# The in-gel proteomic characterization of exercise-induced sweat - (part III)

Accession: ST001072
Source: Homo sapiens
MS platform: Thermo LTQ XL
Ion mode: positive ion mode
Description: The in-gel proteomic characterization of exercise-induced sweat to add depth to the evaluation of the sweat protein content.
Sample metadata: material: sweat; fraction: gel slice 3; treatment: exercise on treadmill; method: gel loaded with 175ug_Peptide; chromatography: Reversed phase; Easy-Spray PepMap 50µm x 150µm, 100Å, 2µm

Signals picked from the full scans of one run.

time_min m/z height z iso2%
52.72 1389.339 7.3e3 - -
52.72 1633.038 7.3e3 - -
52.72 1648.050 6.2e3 - -
52.72 1550.898 4.8e3 - -
52.72 1633.707 4.1e3 - -
52.88 1116.584 5.1e3 - -
52.88 1473.122 3.5e3 - -
52.92 1633.373 7.1e3 - -
52.92 1574.690 4.7e3 - -
52.92 370.883 2.7e3 - -
53.05 1550.148 7.6e3 2 -
53.05 1843.120 5.1e3 - -
53.21 1622.702 9.6e3 - -
53.21 1841.779 4.7e3 3 -
53.21 1549.895 4.2e3 2 -
53.21 1632.703 3.2e3 - -
53.37 427.246 1.7e4 - -
53.37 1381.586 1.1e4 - -
53.37 1744.749 8.2e3 - -
53.37 1569.355 6.1e3 - -
53.37 1586.982 2.8e3 - -
53.52 1388.583 6.2e3 - -
53.52 351.233 5.4e3 - -
53.52 360.029 2.5e3 - -
53.60 351.215 4.3e3 - -
53.60 1473.627 3.8e3 - -
53.67 441.210 9.3e3 - -
53.67 1739.746 6.7e3 - -
53.67 1569.020 4.9e3 - -
53.67 1381.736 4.1e3 - -
53.67 353.230 2.0e3 - -
53.69 1739.414 6.9e3 - -
53.81 1746.085 3.9e3 - -
53.85 400.985 5.3e3 - -
53.85 407.167 3.3e3 - -
53.88 1550.396 4.8e3 - -
53.88 413.267 4.5e3 - -
53.88 1510.135 4.3e3 - -
53.93 1625.037 4.1e3 - -
53.93 1310.696 3.9e3 - -
53.93 1052.554 3.8e3 - -
53.98 1115.783 4.3e3 - -
53.98 351.177 2.6e3 - -
54.11 930.485 3.9e3 - -
54.11 409.220 2.7e3 - -
54.13 379.171 7.2e3 - -
54.15 1381.587 3.9e3 - -
54.15 360.029 3.9e3 - -
54.15 437.215 3.5e3 - -
54.17 1116.584 5.1e3 - -
54.17 780.373 4.1e3 - -
54.19 356.071 5.1e3 - -
54.19 758.416 2.7e3 - -
54.22 1115.981 5.4e3 - -
54.22 1476.029 3.0e3 - -
54.24 932.481 3.4e3 - -
54.26 1112.984 8.8e3 - -
54.26 1113.184 5.6e3 - -
54.26 429.089 5.1e3 - -
54.26 939.470 4.7e3 - -
54.26 1314.703 4.2e3 - -
54.26 664.342 3.0e3 - -
54.37 1521.785 4.5e3 - -
54.37 1594.018 4.5e3 - -
54.39 1593.615 1.3e4 - -
54.39 1593.416 7.5e3 - -
54.39 1700.811 2.6e3 - -
54.48 1593.816 8.4e3 - -
54.48 1593.216 5.2e3 - -
54.48 1116.182 5.1e3 - -
54.48 1120.565 3.2e3 - -
54.50 1113.384 7.8e3 - -
54.50 1381.735 4.8e3 - -
54.53 1139.587 3.8e3 - -
54.59 454.156 3.1e3 - -
54.59 427.267 2.6e3 - -
54.70 413.267 5.1e3 - -
54.72 376.900 6.0e3 - -
54.72 1116.384 4.5e3 - -
54.75 415.038 4.6e3 - -
54.75 351.215 3.5e3 - -
54.84 991.523 3.2e3 - -
54.86 932.482 3.2e3 - -
54.90 1380.731 4.6e3 - -
54.92 780.373 4.3e3 - -
54.92 437.215 2.6e3 - -
54.98 1045.564 4.3e3 - -
54.98 1115.981 3.9e3 - -
55.05 400.986 3.8e3 - -
55.11 418.996 7.8e3 - -
55.17 682.893 3.2e3 - -
55.17 512.198 2.9e3 - -
55.26 1113.386 4.4e3 - -
55.32 393.298 1.1e4 - -
55.32 1553.148 7.5e3 - -
55.32 1545.649 6.8e3 - -
55.34 1546.148 2.3e4 2 -
55.34 1545.896 1.4e4 2 -
55.42 1552.895 5.3e3 2 -
55.42 1439.127 4.1e3 - -
